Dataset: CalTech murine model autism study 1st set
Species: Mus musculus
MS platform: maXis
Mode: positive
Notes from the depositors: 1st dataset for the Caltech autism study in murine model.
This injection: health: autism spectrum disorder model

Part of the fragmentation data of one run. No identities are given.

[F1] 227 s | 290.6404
{"peak_list": [[184.0709, 100], [136.9294, 30], [227.2005, 29], [232.9501, 25], [118.9223, 24], [228.9810, 22], [130.0227, 18], [141.0042, 18], [247.0778, 17], [93.0722, 17], [129.0671, 17], [278.1313, 16], [124.9994, 15], [140.0638, 15], [255.0922, 15], [265.9007, 15], [95.0476, 15], [173.0948, 15], [242.0798, 15], [86.0948, 14], [145.0164, 14], [147.1154, 14], [282.1233, 14], [180.9542, 14], [240.1878, 13], [186.9991, 13], [284.9105, 13], [208.9720, 12], [240.1001, 12], [79.0212, 11], [126.0020, 11], [206.8217, 11], [224.1079, 11], [117.0663, 10], [235.0334, 10], [236.9771, 10]]}

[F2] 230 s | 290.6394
{"peak_list": [[184.0733, 100], [289.1215, 92], [233.9132, 64], [113.0690, 60], [91.0558, 52], [201.0919, 52], [203.0795, 52], [231.0533, 50], [276.1497, 50], [285.1870, 47], [263.9653, 45], [227.2007, 44], [249.0503, 40], [187.9923, 37], [215.0262, 37], [231.1643, 37], [254.9702, 37], [121.0138, 35], [208.8194, 32], [238.0342, 32], [156.9878, 31], [221.9813, 31], [289.0899, 31], [168.9857, 29], [140.0687, 27], [239.0331, 27], [258.0429, 27], [133.0620, 26]]}

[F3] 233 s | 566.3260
{"peak_list": [[566.3231, 100], [564.3094, 68], [184.0731, 66], [505.2275, 39], [104.1076, 38], [526.5014, 21], [146.9789, 19], [506.2257, 17], [185.0849, 15], [487.1455, 15], [86.0977, 13], [336.1649, 12], [384.2646, 12], [356.8795, 11], [340.8909, 10], [513.5776, 10], [399.2521, 10], [417.9893, 10], [424.2673, 10], [357.2384, 9], [417.0529, 9], [256.8194, 9], [98.9731, 9], [475.8513, 9], [548.2883, 9], [438.1967, 8], [499.1911, 8], [524.8063, 8], [546.9816, 8], [333.1569, 8], [563.0954, 8], [192.8794, 8], [505.3182, 8], [119.0865, 7], [275.2354, 7], [425.0256, 7]]}

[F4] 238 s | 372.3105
{"peak_list": [[372.3129, 100], [85.0272, 15], [313.2303, 6], [291.0307, 3], [357.1530, 3], [195.0513, 3], [326.0991, 3], [341.1581, 3], [138.9052, 3], [339.0677, 3], [156.0986, 2], [180.9589, 2], [187.0144, 2], [226.9101, 2], [286.0034, 2], [280.9579, 2], [128.9494, 2], [80.9452, 2], [179.0031, 2], [319.0155, 2], [129.0836, 2], [340.2305, 2], [240.9057, 2], [233.0471, 2], [236.9254, 2], [330.7675, 2], [350.1328, 2], [354.2988, 2], [363.0100, 2], [293.1180, 2], [199.0759, 1], [215.1792, 1], [356.1318, 1], [234.0511, 1], [329.9283, 1], [263.1635, 1]]}

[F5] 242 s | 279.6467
{"peak_list": [[240.0972, 100], [124.9997, 77], [184.0744, 53], [216.9816, 53], [149.0087, 37], [270.8270, 32], [112.9969, 28], [135.9280, 28], [219.0597, 24], [116.9849, 23], [150.0432, 23], [243.0885, 23], [264.8601, 23], [175.0401, 21], [226.0230, 21], [97.1026, 20], [95.0876, 19], [100.9907, 17], [190.9605, 17], [261.0534, 17], [131.0011, 17], [221.1539, 17], [235.1723, 17], [86.0969, 16], [118.9195, 16], [184.0416, 16], [251.0767, 16], [139.9157, 15], [203.0606, 15], [205.0741, 15], [212.9933, 15], [243.2088, 15], [263.1472, 15], [119.9242, 14], [137.0793, 14], [181.0242, 14]]}

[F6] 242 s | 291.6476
{"peak_list": [[240.0994, 100], [125.0015, 51], [184.0738, 39], [136.9310, 34], [132.9196, 32], [86.0980, 25], [279.1192, 23], [123.1184, 22], [165.0408, 22], [175.1324, 22], [283.1535, 22], [131.0897, 21], [181.0053, 20], [104.1044, 16], [113.0600, 16], [177.0562, 14], [233.0843, 14], [284.9823, 14], [235.1375, 14], [190.9689, 13], [247.9834, 13], [180.9525, 12], [212.0065, 12], [281.1124, 11]]}

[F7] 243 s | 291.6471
{"peak_list": [[240.0960, 100], [184.0762, 80], [216.9730, 71], [213.9405, 64], [104.1067, 59], [125.0039, 52], [180.9570, 51], [171.0106, 46], [118.9156, 41], [223.0596, 41], [234.9734, 39], [228.0707, 38], [140.0269, 36], [231.0905, 36], [241.1029, 36], [81.0700, 35], [177.1281, 35], [246.9915, 35], [248.9796, 35], [250.0443, 35], [162.9427, 33], [246.9611, 33], [269.1397, 33], [112.9866, 29], [210.9643, 29], [273.0072, 29], [158.8525, 28], [202.0578, 28], [132.0016, 26], [263.0873, 26]]}

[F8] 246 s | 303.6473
{"peak_list": [[240.1069, 100], [184.0790, 71], [217.0827, 39], [125.0012, 38], [274.1518, 38], [153.0007, 37], [181.0217, 33], [154.0815, 32], [295.1040, 31], [149.0128, 30], [133.9287, 27], [221.8792, 26], [164.9928, 25], [289.0141, 25], [118.0739, 24], [147.1155, 24], [260.0276, 24], [263.1233, 24], [104.1081, 23], [136.9300, 23], [86.0974, 22], [265.1085, 22], [253.2185, 18], [284.1728, 18], [190.9547, 17], [198.9664, 14]]}

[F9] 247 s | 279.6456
{"peak_list": [[184.0716, 100], [240.0985, 69], [172.9504, 37], [167.0442, 30], [136.9305, 24], [143.9355, 23], [125.0033, 22], [160.0486, 21], [263.2314, 20], [190.9597, 19], [109.1034, 19], [251.8083, 18], [123.1161, 17], [180.9579, 16], [250.1125, 16], [131.0000, 15], [263.1706, 15], [181.0550, 14], [215.0587, 14], [105.0430, 13], [192.9539, 13], [198.9653, 13], [271.1355, 13]]}

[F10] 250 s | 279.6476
{"peak_list": [[184.0720, 100], [136.9302, 96], [112.9930, 83], [240.0971, 80], [154.9416, 77], [104.1065, 61], [118.9200, 55], [271.1426, 53], [109.1000, 45], [124.9960, 39], [177.1118, 38], [216.9735, 37], [180.9510, 35], [228.9724, 33], [250.1096, 33], [137.1404, 32], [195.1307, 32], [131.0001, 30], [158.0355, 29], [165.1573, 29], [181.0198, 29], [81.0681, 29], [88.0457, 29], [210.9639, 28], [263.2137, 28], [153.0998, 27], [249.8828, 26], [273.1512, 26]]}

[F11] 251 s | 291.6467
{"peak_list": [[184.0711, 100], [104.1060, 51], [172.9483, 41], [124.9990, 38], [167.0439, 37], [240.0984, 24], [273.0090, 23], [112.9906, 22], [86.0934, 19], [255.1281, 17], [283.1406, 16], [137.1507, 15], [143.0867, 14], [183.0492, 14], [131.0874, 13], [179.7813, 13], [210.9678, 13], [128.9646, 12], [198.9654, 12], [225.0139, 12], [200.9642, 12], [208.9695, 11], [290.0659, 11], [146.9290, 11], [155.0353, 11], [209.0427, 10], [265.1398, 10]]}

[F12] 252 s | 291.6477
{"peak_list": [[184.0713, 100], [104.1052, 43], [154.9364, 43], [158.0385, 43], [180.9597, 36], [134.1026, 32], [112.9859, 28], [273.0925, 28], [184.0362, 27], [118.9189, 26], [254.9663, 26], [136.9310, 25], [231.9760, 25], [274.9992, 25], [124.9711, 24], [91.0571, 23], [188.9205, 23], [227.0377, 23], [136.0728, 22], [185.0810, 22], [244.0269, 22], [88.0383, 21], [262.2353, 21], [172.1142, 20], [131.0009, 19], [140.9948, 19], [202.0493, 19], [240.0950, 19]]}
